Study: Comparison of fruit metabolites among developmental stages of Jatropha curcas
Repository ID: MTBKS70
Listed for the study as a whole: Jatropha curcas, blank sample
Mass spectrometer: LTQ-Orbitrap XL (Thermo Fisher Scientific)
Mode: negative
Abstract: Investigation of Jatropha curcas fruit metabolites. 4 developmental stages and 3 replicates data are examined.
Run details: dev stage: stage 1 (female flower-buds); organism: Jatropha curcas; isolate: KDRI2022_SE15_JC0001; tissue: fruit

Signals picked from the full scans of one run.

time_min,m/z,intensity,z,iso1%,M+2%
7.08,841.246,4.7e5,1,33,-
7.08,190.036,4.3e5,-,-,-
7.08,649.183,4.1e5,-,-,-
7.08,283.067,3.7e5,-,-,-
7.08,355.052,3.0e5,-,-,-
7.08,549.166,2.9e5,-,-,-
7.08,943.277,2.6e5,1,37,-
7.08,721.203,2.5e5,-,-,-
7.08,343.124,2.1e5,-,-,-
7.08,603.177,2.0e5,-,-,-
7.08,175.025,1.9e5,-,-,-
7.08,965.261,1.9e5,1,27,-
7.08,533.077,1.9e5,-,-,-
7.08,1207.360,1.7e5,1,41,-
7.08,142.999,1.5e5,-,-,-
7.08,435.044,1.4e5,-,-,-
7.08,913.266,1.4e5,-,-,-
7.08,635.203,1.4e5,-,-,-
7.11,605.192,5.2e5,1,27,-
7.11,643.171,5.0e5,-,-,-
7.11,1000.184,3.2e5,-,-,-
7.11,811.235,2.9e5,-,-,-
7.11,723.219,2.9e5,-,-,-
7.11,854.127,2.5e5,-,-,-
7.11,445.119,2.4e5,-,-,-
7.11,981.255,2.4e5,-,-,-
7.11,281.087,2.4e5,-,-,-
7.11,346.055,2.2e5,-,-,-
7.11,146.046,2.0e5,-,-,-
7.11,737.234,1.9e5,-,-,-
7.11,119.035,1.8e5,-,-,-
7.11,665.177,1.6e5,-,-,-
7.11,663.198,1.4e5,-,-,-
7.14,871.255,9.7e5,1,33,-
7.14,637.182,7.3e5,1,24,-
7.14,607.172,6.8e5,-,-,-
7.14,459.135,5.0e5,-,-,-
7.14,232.046,4.4e5,-,-,-
7.14,739.214,4.3e5,1,33,-
7.14,431.140,3.6e5,-,-,-
7.14,1033.308,3.1e5,-,-,-
7.14,855.224,2.7e5,1,34,-
7.14,457.049,2.5e5,-,-,-
7.14,187.036,2.1e5,-,-,-
7.14,370.098,2.0e5,-,-,-
7.14,327.093,2.0e5,-,-,-
7.14,154.998,1.9e5,-,-,-
7.14,117.019,1.9e5,-,-,-
7.14,133.019,1.8e5,-,-,-
7.14,799.235,1.4e5,-,-,-
7.16,653.032,1.1e6,1,19,7
7.16,133.018,2.4e5,-,-,-
7.16,133.020,2.2e5,-,-,-
7.16,133.009,2.0e5,-,-,-
7.16,321.057,1.7e5,-,-,-
7.19,313.077,1.8e5,-,-,-
7.22,803.170,1.5e5,-,-,-
7.25,275.021,2.0e5,-,-,-
7.25,1223.294,1.8e5,1,46,-
7.25,765.229,1.7e5,-,-,-
7.27,133.012,6.4e5,-,-,-
7.27,649.099,2.4e5,1,23,15
7.27,319.947,2.3e5,-,-,-
7.27,395.093,1.6e5,-,-,-
7.27,362.996,1.5e5,-,-,-
7.27,133.021,1.4e5,-,-,-
7.30,261.072,1.9e5,-,-,-
7.33,218.030,2.4e5,-,-,-
7.33,306.989,1.6e5,-,-,-
7.36,239.077,3.4e5,-,-,-
7.36,475.129,2.9e5,1,19,-
7.36,208.054,2.0e5,-,-,-
7.39,230.991,3.9e5,-,-,-
7.39,279.035,2.6e5,-,-,-
7.39,325.077,2.5e5,1,14,-
7.39,322.077,2.4e5,-,-,-
7.39,165.040,1.5e5,-,-,-
7.41,188.056,4.5e5,-,-,-
7.41,337.040,2.7e5,-,-,-
7.44,975.339,1.5e5,1,33,-
7.47,101.024,1.1e6,1,4,-
7.47,316.991,3.5e5,1,8,-
7.47,103.004,3.4e5,-,-,-
7.47,268.937,1.4e5,-,-,-
7.50,237.025,2.9e5,-,-,-
7.50,207.059,2.7e5,-,-,-
7.50,260.965,2.5e5,-,-,-
7.78,290.993,1.9e5,-,-,-
7.81,289.017,3.5e5,-,-,-
7.81,476.968,2.1e5,1,18,16
7.81,429.124,1.5e5,-,-,-
7.81,133.011,1.4e5,-,-,-
7.84,963.340,7.4e5,1,40,13
7.87,275.920,2.5e5,-,-,-
7.90,133.016,6.2e5,-,-,-
7.90,747.409,5.6e5,1,40,-
7.90,230.981,2.2e5,-,-,-
7.90,143.035,1.6e5,-,-,-
7.95,113.024,2.2e5,-,-,-
8.07,281.087,1.7e5,-,-,-
8.07,337.040,1.6e5,-,-,-
8.07,173.009,1.5e5,-,-,-
8.13,438.096,1.7e5,-,-,-
8.13,295.103,1.4e5,-,-,-
8.16,1179.430,2.2e5,-,-,-
8.16,215.032,1.5e5,-,-,-
8.25,927.281,2.1e5,1,45,-
8.27,446.078,1.4e5,-,-,-
8.30,128.959,2.3e5,-,-,-
8.30,569.073,1.8e5,-,-,-
8.30,865.295,1.4e5,1,53,-
8.33,659.393,4.0e5,-,-,-
8.33,528.164,3.0e5,1,23,-
8.33,399.024,1.7e5,-,-,-
8.36,145.014,1.0e6,1,5,-
8.36,173.045,6.4e5,1,7,-
8.36,219.051,5.6e5,1,7,-
8.36,384.078,2.7e5,1,25,29
8.36,522.154,2.6e5,-,-,-
8.39,568.070,6.5e5,-,-,-
8.39,570.067,4.6e5,-,-,-
8.39,407.046,4.3e5,1,15,-
8.39,742.066,4.2e5,1,27,-
8.39,1145.684,4.1e5,-,-,-
8.39,440.927,4.0e5,-,-,-
8.39,491.160,1.8e5,1,23,-
8.42,394.107,9.1e5,1,17,-
8.42,438.930,3.0e5,1,24,-
8.42,171.030,2.5e5,-,-,-
8.42,1033.345,1.4e5,-,-,-
8.45,442.924,1.7e5,-,-,-
8.45,962.496,1.4e5,-,-,-
8.48,697.210,7.8e5,-,-,-
8.48,875.324,5.6e5,1,40,-
8.48,1178.427,3.3e5,-,-,-
8.48,1146.687,3.0e5,-,-,-
8.48,783.239,1.7e5,-,-,-
8.48,304.112,1.6e5,-,-,-
8.48,1448.787,1.5e5,-,-,-
8.51,1059.323,2.3e5,1,59,-
8.51,164.950,1.5e5,-,-,-
8.54,207.059,7.8e5,-,-,-
8.57,698.214,2.5e5,-,-,-
8.60,660.396,1.5e5,-,-,-
8.60,1449.791,1.4e5,-,-,-
8.66,482.159,6.0e5,1,23,-
8.66,353.019,2.9e5,-,-,-
8.66,267.108,2.6e5,-,-,-
8.66,313.113,2.5e5,-,-,-
8.66,355.016,2.0e5,-,-,-
8.77,395.046,2.1e5,-,-,-
8.89,288.986,4.3e5,-,-,-
8.89,191.014,3.3e5,-,-,-
8.89,597.054,2.7e5,1,24,-
8.89,806.418,2.2e5,1,20,-
8.89,523.093,1.4e5,1,29,-
8.92,613.028,9.7e5,1,21,7
8.92,191.025,2.3e5,-,-,-
8.94,1021.345,1.1e6,1,47,16
8.94,191.012,2.1e5,-,-,-
8.97,627.984,1.1e6,-,-,-
8.97,435.957,7.2e5,-,-,-
8.97,599.030,2.8e5,1,21,-
8.97,997.441,1.6e5,-,-,-
9.00,173.009,5.7e5,-,-,-
9.00,407.004,3.8e5,1,14,-
9.00,288.996,1.8e5,-,-,-
9.00,481.022,1.7e5,-,-,-
9.03,191.024,3.5e5,-,-,-
9.03,191.029,1.4e5,-,-,-
9.05,191.026,2.8e5,-,-,-
9.05,628.992,2.8e5,-,-,-
9.05,191.011,1.6e5,-,-,-
9.08,191.016,4.1e5,-,-,-
9.08,191.028,1.7e5,-,-,-
9.17,405.028,6.2e5,-,-,-
9.17,805.414,4.7e5,-,-,-
9.22,133.014,8.4e5,-,-,-
9.22,191.056,3.5e5,-,-,-
9.31,274.980,1.7e5,-,-,-
9.34,929.261,2.4e5,1,41,-
9.34,1059.323,2.2e5,1,42,-
9.36,289.936,1.6e5,-,-,-
9.42,1146.687,2.8e5,-,-,-
9.45,875.324,6.1e5,1,35,12
9.45,659.393,3.8e5,1,41,-
9.45,1178.427,3.0e5,1,51,-
9.45,783.239,2.1e5,1,32,-
9.45,1448.787,1.5e5,1,88,-
9.48,528.164,1.5e5,-,-,-
9.51,394.107,8.9e5,1,21,5
9.51,568.070,5.9e5,1,28,81
9.51,1145.684,4.3e5,-,-,-
9.51,384.078,2.0e5,1,25,-
9.51,128.959,1.5e5,-,-,-
9.54,207.059,7.4e5,1,8,-
9.54,605.192,7.2e5,1,24,-
9.54,697.210,7.1e5,1,38,-
9.54,440.927,4.2e5,1,18,42
9.54,438.930,3.5e5,1,14,-
